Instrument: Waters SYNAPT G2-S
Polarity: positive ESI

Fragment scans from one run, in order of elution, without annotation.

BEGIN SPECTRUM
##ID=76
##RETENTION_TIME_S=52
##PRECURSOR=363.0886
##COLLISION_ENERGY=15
128.0386[4],
128.0423[5],
146.0642[100]
END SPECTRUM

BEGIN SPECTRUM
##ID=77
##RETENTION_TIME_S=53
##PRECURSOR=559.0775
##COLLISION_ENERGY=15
124.9399[7],
136.0628[100],
142.0873[7],
184.0984[6],
213.1238[8],
259.1103[16],
260.1207[9],
312.0486[12],
314.9629[7],
330.0608[10],
334.0311[16],
403.0737[8],
417.1626[6],
428.0354[9],
453.9861[7],
486.1050[8],
508.0013[8],
519.2319[12]
END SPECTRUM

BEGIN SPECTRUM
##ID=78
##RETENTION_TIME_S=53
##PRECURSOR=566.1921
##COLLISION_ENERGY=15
100.0439[18],
136.0632[45],
142.0872[29],
177.0354[42],
185.1008[33],
293.0934[28],
293.1022[22],
435.0478[24],
437.1460[60],
437.1569[73],
438.1517[26],
438.1602[36],
439.1460[32],
481.2272[39],
508.0990[22],
538.1356[21],
566.1887[100],
566.1984[41]
END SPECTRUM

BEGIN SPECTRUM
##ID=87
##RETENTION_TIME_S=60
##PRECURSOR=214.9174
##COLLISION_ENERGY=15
118.9222[45],
124.9627[80],
132.9043[66],
139.1056[100],
140.9193[54],
149.1072[43],
158.9290[77],
162.0800[74]
END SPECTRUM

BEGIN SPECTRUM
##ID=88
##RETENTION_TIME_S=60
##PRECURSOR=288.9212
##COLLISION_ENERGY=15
111.8702[84],
121.9542[48],
144.8668[46],
144.9301[48],
154.0880[34],
162.9926[48],
165.0400[62],
172.8602[82],
196.8666[33],
198.8803[36],
202.8340[58],
208.8861[100],
230.8761[56],
233.8578[36],
234.8733[46],
235.8373[54],
247.8887[60],
271.0713[60]
END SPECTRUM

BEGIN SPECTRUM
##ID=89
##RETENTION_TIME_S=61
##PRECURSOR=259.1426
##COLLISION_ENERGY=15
105.9253[64],
111.8954[45],
128.8705[52],
128.9445[57],
131.0101[100],
152.9983[64],
157.0268[80],
171.8544[52],
173.1879[75],
173.8690[66],
180.1185[59],
183.0241[52],
183.0419[52],
191.8923[59],
196.8669[52],
204.8691[77],
222.9160[61],
241.8830[52]
END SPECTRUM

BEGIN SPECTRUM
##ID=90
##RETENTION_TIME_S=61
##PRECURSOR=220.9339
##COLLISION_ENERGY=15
103.0546[65],
109.0098[70],
111.9598[33],
114.0610[72],
120.9545[57],
128.9049[59],
133.9165[93],
136.0224[41],
144.9415[41],
146.1194[41],
150.9158[43],
151.9242[100],
152.9077[39],
166.9464[35],
205.0895[50]
END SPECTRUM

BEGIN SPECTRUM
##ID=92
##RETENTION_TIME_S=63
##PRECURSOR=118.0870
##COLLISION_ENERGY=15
105.4983[100]
END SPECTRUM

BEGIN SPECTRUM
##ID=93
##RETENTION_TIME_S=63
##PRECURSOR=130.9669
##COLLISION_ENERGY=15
113.0533[100]
END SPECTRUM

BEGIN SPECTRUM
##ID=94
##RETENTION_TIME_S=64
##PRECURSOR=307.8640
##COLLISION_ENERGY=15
102.9619[11],
118.0695[16],
170.8717[8],
187.8435[9],
191.8878[7],
192.8698[6],
203.7993[8],
208.8564[6],
209.8752[100],
210.8723[22],
210.8832[12],
220.8888[9],
222.9198[14],
236.8923[8],
246.8920[13],
250.8941[14],
250.9020[24],
260.8942[8]
END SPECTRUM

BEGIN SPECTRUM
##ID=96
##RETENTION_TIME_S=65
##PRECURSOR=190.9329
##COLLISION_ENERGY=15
104.9566[52],
118.0730[24],
122.0721[24],
132.9047[100],
132.9686[20],
133.0619[29],
177.0140[22]
END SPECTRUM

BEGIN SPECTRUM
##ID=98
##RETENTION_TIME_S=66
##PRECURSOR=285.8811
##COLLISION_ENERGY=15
111.8944[33],
128.8730[17],
134.0171[20],
135.0902[16],
170.8706[19],
171.8562[16],
192.8710[32],
195.8859[16],
208.8893[44],
209.8707[100],
211.8611[37],
211.8699[18],
216.1113[20],
219.9015[17],
223.7923[34],
229.8809[19],
250.9617[19],
267.8156[17]
END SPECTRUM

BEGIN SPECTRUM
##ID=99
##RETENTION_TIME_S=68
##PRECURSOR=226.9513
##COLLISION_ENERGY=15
118.9057[66],
118.9964[35],
132.9031[92],
134.8984[52],
136.9062[32],
139.0347[100],
139.8649[34],
141.0491[36],
148.9217[68],
149.9070[30],
151.0376[36],
151.1227[35],
156.8859[45],
157.8890[38],
160.0591[76],
169.9053[40],
169.9251[54],
175.0827[36]
END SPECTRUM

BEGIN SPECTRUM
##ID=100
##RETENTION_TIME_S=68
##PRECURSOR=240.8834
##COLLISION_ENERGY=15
113.9115[74],
151.9257[45],
153.9088[100],
153.9132[47],
155.0643[48],
156.8927[58],
171.1148[73],
192.9855[74],
196.9441[70],
199.0974[54],
200.9815[74],
210.8792[58]
END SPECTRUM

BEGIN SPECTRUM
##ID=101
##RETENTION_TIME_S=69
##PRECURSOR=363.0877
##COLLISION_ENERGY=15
146.0635[100],
191.0925[10],
194.8809[14],
202.8497[12],
216.8656[11],
217.8652[10],
218.8722[22],
228.9078[8],
248.8814[11],
260.0436[12],
260.9613[12],
263.3316[11],
284.8474[8],
300.8818[9],
300.9159[10],
307.0699[8],
311.8024[8],
346.7655[16]
END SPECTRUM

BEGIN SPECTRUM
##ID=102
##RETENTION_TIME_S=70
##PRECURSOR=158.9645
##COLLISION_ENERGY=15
158.9936[100]
END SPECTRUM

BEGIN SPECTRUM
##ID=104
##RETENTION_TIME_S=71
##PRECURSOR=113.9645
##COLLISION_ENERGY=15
106.2242[100]
END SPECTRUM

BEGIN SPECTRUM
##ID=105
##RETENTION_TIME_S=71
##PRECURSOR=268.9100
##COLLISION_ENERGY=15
132.9048[33],
133.9053[28],
143.1541[33],
151.0179[28],
153.8657[30],
156.8885[41],
169.8678[33],
171.8545[36],
191.8778[50],
196.1128[57],
196.8851[39],
197.2256[58],
201.1030[86],
206.8993[100],
206.9055[43],
208.8996[31],
209.8716[58],
236.9264[38]
END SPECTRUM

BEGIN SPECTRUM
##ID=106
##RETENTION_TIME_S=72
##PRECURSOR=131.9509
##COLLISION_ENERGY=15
128.3421[100]
END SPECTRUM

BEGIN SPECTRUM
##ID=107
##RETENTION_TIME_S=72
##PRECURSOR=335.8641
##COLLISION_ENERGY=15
117.9093[58],
133.9812[60],
155.0283[72],
170.8603[51],
186.8800[44],
190.2168[65],
190.8419[58],
190.9036[74],
218.8652[53],
224.9098[86],
231.8802[100],
233.8677[53],
234.8676[47],
256.7918[77],
271.9080[100],
272.8867[79],
278.8430[56],
289.8876[63]
END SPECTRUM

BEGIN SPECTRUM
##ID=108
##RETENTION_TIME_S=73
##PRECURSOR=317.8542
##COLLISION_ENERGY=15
128.8750[57],
129.8619[46],
143.9101[46],
145.8960[36],
156.9543[43],
172.8622[50],
173.0794[32],
180.8927[32],
187.8825[33],
189.8649[32],
194.8766[40],
217.8450[74],
229.8685[50],
230.9215[44],
233.8563[44],
234.8592[69],
260.8971[42],
283.8402[100]
END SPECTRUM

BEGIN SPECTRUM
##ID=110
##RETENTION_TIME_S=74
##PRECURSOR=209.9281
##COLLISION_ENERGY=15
122.9548[19],
127.0776[27],
132.8943[41],
132.9048[100],
134.8997[26],
135.9072[16],
149.9053[46],
149.9106[24],
150.9132[21],
151.9082[35],
152.9146[19],
167.9190[18],
168.0343[16],
168.0847[18],
169.9942[48],
170.2116[36],
172.9235[22]
END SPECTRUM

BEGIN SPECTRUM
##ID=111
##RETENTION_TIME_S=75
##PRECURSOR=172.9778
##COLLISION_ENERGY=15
107.0055[100],
113.9609[44],
114.9520[39],
116.9335[46],
120.8477[53],
138.8690[67],
158.0734[53]
END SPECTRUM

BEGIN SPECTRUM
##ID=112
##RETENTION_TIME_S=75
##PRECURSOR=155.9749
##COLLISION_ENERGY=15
114.3459[85],
114.9497[100]
END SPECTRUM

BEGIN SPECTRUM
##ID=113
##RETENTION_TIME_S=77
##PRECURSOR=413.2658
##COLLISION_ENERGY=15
144.9274[71],
212.8832[71],
260.9078[95],
262.8646[61],
263.8035[56],
277.8289[59],
280.0963[73],
280.8547[59],
283.9241[73],
289.8140[83],
291.2737[63],
295.8279[100],
308.8053[88],
319.8055[71],
320.3974[80],
326.8730[88],
333.8139[71],
348.8033[59]
END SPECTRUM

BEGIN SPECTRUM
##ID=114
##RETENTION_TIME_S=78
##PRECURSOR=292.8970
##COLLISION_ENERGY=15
107.0476[54],
129.8669[41],
154.9358[83],
156.9269[44],
160.8841[56],
172.8598[46],
180.9202[63],
184.9397[46],
189.9175[54],
197.8740[100],
199.9235[42],
205.8424[63],
207.8627[83],
209.9283[41],
234.8215[48],
234.9332[41],
275.8655[44],
278.8392[56]
END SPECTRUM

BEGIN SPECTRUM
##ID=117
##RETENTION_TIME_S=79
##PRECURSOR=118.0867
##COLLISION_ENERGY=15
102.2257[100]
END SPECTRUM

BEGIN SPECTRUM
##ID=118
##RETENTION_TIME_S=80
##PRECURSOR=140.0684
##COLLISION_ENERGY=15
114.1368[100],
125.3813[43]
END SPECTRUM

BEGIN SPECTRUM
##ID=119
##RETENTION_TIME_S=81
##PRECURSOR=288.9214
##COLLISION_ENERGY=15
108.0906[32],
127.8662[34],
132.9031[62],
144.8649[30],
144.8687[64],
145.8761[25],
172.8589[48],
175.8752[33],
182.9181[45],
186.8780[100],
186.9007[34],
189.8648[32],
209.8724[38],
210.8722[45],
211.8831[36],
213.8840[55],
233.8345[28],
253.9024[40]
END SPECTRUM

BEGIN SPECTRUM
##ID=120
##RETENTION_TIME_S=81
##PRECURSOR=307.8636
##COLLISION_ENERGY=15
112.9227[12],
130.9919[11],
132.9145[12],
144.8662[11],
145.8947[11],
156.0793[14],
170.1562[12],
176.8891[11],
192.8761[26],
208.8789[14],
209.8714[100],
210.8850[17],
224.9176[26],
227.8841[12],
242.8817[12],
250.8988[25],
262.3302[14],
290.9082[12]
END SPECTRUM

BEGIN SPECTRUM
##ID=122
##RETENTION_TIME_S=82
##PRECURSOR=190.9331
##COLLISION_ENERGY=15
104.9557[14],
132.9051[100],
132.9103[26],
133.9028[11],
149.1490[12],
150.9118[26],
175.9247[13],
178.0799[19]
END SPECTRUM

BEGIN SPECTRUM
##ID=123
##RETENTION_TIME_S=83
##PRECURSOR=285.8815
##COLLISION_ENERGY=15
110.8467[7],
120.9521[7],
142.8926[8],
144.8704[13],
155.0726[10],
170.8632[7],
180.8702[9],
197.8340[7],
200.1052[10],
202.8725[7],
209.8730[100],
210.8690[14],
210.8808[7],
212.2143[7],
227.8740[10],
229.8744[8],
248.8360[9],
279.1768[13]
END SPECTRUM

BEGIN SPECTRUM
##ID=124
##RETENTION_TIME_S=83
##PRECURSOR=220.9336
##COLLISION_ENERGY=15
133.9084[37],
138.9623[19],
138.9673[100],
140.9589[54],
144.9252[63],
148.9169[75],
149.9267[77],
151.9230[37],
156.9690[35],
157.8942[58],
162.9717[42],
166.0637[82],
166.9196[33],
168.9280[49],
177.0607[51],
178.0858[61]
END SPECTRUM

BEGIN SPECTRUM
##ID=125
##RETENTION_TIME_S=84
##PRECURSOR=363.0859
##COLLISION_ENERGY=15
114.0891[23],
146.0641[100],
164.9307[16],
194.8805[20],
200.8599[21],
211.8546[17],
221.8407[17],
224.8423[22],
250.9217[17],
258.8572[16],
262.8637[22],
282.8484[28],
291.1095[17],
298.8608[21],
307.8504[29],
320.8566[22],
321.7955[17],
326.8349[17]
END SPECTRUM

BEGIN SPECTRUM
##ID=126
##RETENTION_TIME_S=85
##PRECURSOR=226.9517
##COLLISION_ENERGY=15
107.9164[40],
112.9037[33],
112.9239[49],
128.9094[35],
132.9043[81],
136.9062[24],
144.9327[28],
149.9079[37],
150.9135[100],
152.8982[29],
154.9333[42],
154.9636[35],
160.9134[60],
167.9160[71],
168.9298[97],
169.9075[36],
190.9360[26],
194.9786[26]
END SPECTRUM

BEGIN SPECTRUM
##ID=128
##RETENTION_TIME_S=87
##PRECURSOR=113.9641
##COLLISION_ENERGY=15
107.7368[100]
END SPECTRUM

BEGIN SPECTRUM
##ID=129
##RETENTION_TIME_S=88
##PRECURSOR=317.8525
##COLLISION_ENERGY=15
152.9228[46],
163.9021[31],
173.8622[88],
186.8765[100],
188.0682[39],
190.8770[34],
193.8271[37],
199.8307[34],
210.8535[39],
214.9308[58],
216.8559[49],
222.8861[53],
224.1115[32],
234.8946[32],
264.8336[41],
270.9075[46],
284.8715[59],
301.0296[51]
END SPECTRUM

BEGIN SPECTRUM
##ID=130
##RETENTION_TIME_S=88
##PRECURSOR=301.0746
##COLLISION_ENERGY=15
148.0738[55],
152.9010[59],
172.8651[100],
172.8842[55],
193.8592[49],
193.8911[47],
209.8719[93],
212.9217[55],
220.8720[79],
222.9865[100],
228.8855[51],
231.2915[83],
237.8851[49],
239.8716[49],
247.7374[47],
286.1453[49],
290.8658[53],
301.0787[53]
END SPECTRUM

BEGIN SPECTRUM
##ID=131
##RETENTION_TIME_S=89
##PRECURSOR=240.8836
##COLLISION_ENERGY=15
105.0347[47],
110.0629[44],
120.9517[35],
124.9420[33],
130.8935[72],
136.9062[42],
139.9223[46],
151.9248[35],
163.9091[33],
172.9280[44],
175.8760[42],
180.8673[49],
185.0309[65],
192.9854[35],
194.9731[49],
195.8748[44],
204.9515[100]
END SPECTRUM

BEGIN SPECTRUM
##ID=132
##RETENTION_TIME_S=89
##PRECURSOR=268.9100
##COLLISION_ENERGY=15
112.8998[77],
127.8850[32],
145.8944[35],
152.0755[32],
168.9232[72],
171.8674[62],
187.8735[33],
189.8645[40],
192.8681[55],
193.8699[35],
198.9328[47],
203.9610[50],
205.8835[68],
206.9051[53],
209.8743[38],
240.0686[40],
244.1422[33],
251.8826[100]
END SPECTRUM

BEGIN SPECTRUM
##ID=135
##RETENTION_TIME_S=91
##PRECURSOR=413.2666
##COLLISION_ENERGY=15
164.9300[50],
168.9480[100],
188.8634[60],
197.1581[79],
205.8255[69],
208.9067[81],
208.9358[52],
219.9761[96],
260.7669[48],
278.8537[73],
285.9064[77],
313.7853[48],
326.9621[79],
327.8120[50],
329.8441[65],
355.8019[50],
396.8564[48],
398.7944[67]
END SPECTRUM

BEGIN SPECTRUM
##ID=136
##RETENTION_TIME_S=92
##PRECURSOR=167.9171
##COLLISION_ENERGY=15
116.9288[56],
132.9056[100],
133.9054[93],
141.0334[73]
END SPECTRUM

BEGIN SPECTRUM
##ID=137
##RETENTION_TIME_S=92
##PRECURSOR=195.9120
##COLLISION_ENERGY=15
122.9516[100],
136.9813[34],
138.9495[45],
164.0504[45]
END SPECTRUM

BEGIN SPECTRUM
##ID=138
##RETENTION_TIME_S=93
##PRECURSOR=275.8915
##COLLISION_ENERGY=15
129.0705[5],
171.0373[7],
173.0520[12],
183.0369[5],
201.0459[100]
END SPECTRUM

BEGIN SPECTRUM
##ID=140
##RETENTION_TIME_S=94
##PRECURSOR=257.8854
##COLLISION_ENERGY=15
108.9697[80],
113.9082[88],
122.9486[45],
122.9577[80],
127.9253[43],
136.9782[53],
140.0729[45],
140.9038[55],
141.0706[63],
157.8976[45],
164.1942[65],
172.8630[51],
177.9279[100],
186.0305[55],
201.8802[59],
211.8612[55],
238.2423[43],
238.9238[47]
END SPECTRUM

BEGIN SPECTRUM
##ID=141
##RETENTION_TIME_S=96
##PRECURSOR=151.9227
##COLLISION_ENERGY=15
114.9473[100],
116.1831[59],
133.0191[97]
END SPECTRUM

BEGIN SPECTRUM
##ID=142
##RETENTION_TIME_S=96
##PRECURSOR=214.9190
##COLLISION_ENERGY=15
121.9670[36],
128.8726[69],
128.8916[36],
132.9056[45],
132.9409[45],
133.9137[71],
140.9141[62],
140.9213[38],
152.9145[33],
153.9151[100],
167.9163[74],
170.0872[38],
180.9491[60],
201.0405[43],
201.0483[48]
END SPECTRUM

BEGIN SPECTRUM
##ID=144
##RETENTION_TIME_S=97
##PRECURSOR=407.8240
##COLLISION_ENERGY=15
134.8918[63],
202.8357[65],
202.8951[53],
206.9039[100],
245.8121[63],
246.8011[53],
255.8492[81],
256.8395[95],
257.8209[74],
283.8071[79],
300.8060[51],
308.7921[67],
312.8336[65],
322.8546[72],
327.7706[67],
345.8218[86],
367.8448[51],
370.7771[51]
END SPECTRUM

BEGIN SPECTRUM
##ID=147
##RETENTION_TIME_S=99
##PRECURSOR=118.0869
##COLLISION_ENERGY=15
101.4214[85],
103.6411[100]
END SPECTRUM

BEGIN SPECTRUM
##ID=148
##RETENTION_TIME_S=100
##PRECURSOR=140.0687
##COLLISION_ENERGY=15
104.6682[93],
127.2796[100]
END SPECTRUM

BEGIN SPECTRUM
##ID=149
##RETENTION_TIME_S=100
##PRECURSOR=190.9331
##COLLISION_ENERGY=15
116.9335[16],
122.9658[19],
132.9039[100],
134.8934[18],
135.0445[44],
135.1702[18],
145.0625[14],
150.9147[18],
168.9238[21],
168.9283[21],
170.9128[30],
175.0974[18]
END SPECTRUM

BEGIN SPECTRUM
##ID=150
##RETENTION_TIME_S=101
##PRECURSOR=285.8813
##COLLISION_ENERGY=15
116.9287[12],
116.9354[14],
122.9474[11],
127.8771[12],
128.8750[12],
164.9277[11],
167.1932[13],
170.8654[13],
186.8742[10],
188.8783[9],
192.8700[13],
195.8889[10],
209.8685[30],
209.8748[100],
215.8922[10],
227.8826[32],
229.8739[10],
229.8809[11]
END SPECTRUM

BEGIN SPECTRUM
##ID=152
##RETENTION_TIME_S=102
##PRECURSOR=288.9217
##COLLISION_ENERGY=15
128.8738[51],
130.0529[48],
144.8678[59],
145.0353[47],
157.8802[51],
171.8614[59],
178.9355[59],
191.2281[92],
211.8708[71],
212.8710[100],
212.8861[64],
229.8685[53],
229.8738[94],
229.8803[74],
232.8296[50],
254.9202[88],
269.8741[63],
273.8889[55]
END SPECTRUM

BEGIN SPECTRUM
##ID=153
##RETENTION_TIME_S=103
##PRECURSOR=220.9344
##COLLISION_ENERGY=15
111.8909[32],
132.9027[26],
133.9115[100],
135.9285[34],
138.9596[27],
139.1686[26],
144.8670[40],
147.8307[29],
150.9145[30],
151.9216[79],
158.0954[74],
178.1362[62],
185.9664[59],
196.0488[25],
205.0756[42],
209.0077[19]
END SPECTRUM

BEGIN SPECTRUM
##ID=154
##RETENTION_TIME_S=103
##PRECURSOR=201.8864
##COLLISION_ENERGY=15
102.0950[23],
112.1134[100],
132.9007[43],
132.9056[48],
133.0502[21],
149.9079[30],
169.0708[30],
185.1274[21]
END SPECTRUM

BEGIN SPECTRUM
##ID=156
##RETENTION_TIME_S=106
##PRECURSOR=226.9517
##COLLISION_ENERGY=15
116.9098[11],
127.8870[19],
132.9042[100],
133.8952[15],
133.9028[20],
149.9026[12],
149.9124[24],
150.9176[45],
156.8861[9],
156.8912[21],
186.9261[11],
192.9125[14],
192.9801[29],
192.9850[17],
193.1995[9],
193.9774[17],
207.9885[17],
211.9915[16]
END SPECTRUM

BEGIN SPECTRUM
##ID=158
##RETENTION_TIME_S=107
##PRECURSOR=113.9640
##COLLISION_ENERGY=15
101.7101[100],
106.3688[80]
END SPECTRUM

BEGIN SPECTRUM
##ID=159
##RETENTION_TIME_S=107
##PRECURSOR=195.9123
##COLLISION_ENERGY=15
101.9699[69],
120.9492[87],
122.9165[100],
136.9001[98],
167.0761[83],
172.9148[54],
181.0907[72]
END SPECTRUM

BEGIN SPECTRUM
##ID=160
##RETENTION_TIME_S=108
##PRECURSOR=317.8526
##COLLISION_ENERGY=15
100.9365[40],
110.9726[50],
128.8717[36],
131.8625[50],
137.9079[43],
143.8924[50],
187.8824[69],
188.8783[42],
215.8895[36],
219.8609[90],
228.8912[45],
233.8333[100],
238.1015[57],
256.8427[62],
260.2339[40],
270.8427[43],
282.2178[81],
286.7852[40]
END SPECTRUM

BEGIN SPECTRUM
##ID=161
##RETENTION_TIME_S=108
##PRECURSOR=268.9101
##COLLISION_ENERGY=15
131.0596[27],
135.0038[62],
136.0627[28],
144.8694[54],
146.9259[64],
167.0892[47],
172.8573[31],
186.9011[32],
188.8665[28],
198.9382[38],
199.9172[35],
206.9055[54],
207.9057[34],
210.8799[51],
210.8850[45],
211.0475[57],
212.8677[100],
250.9158[30]
END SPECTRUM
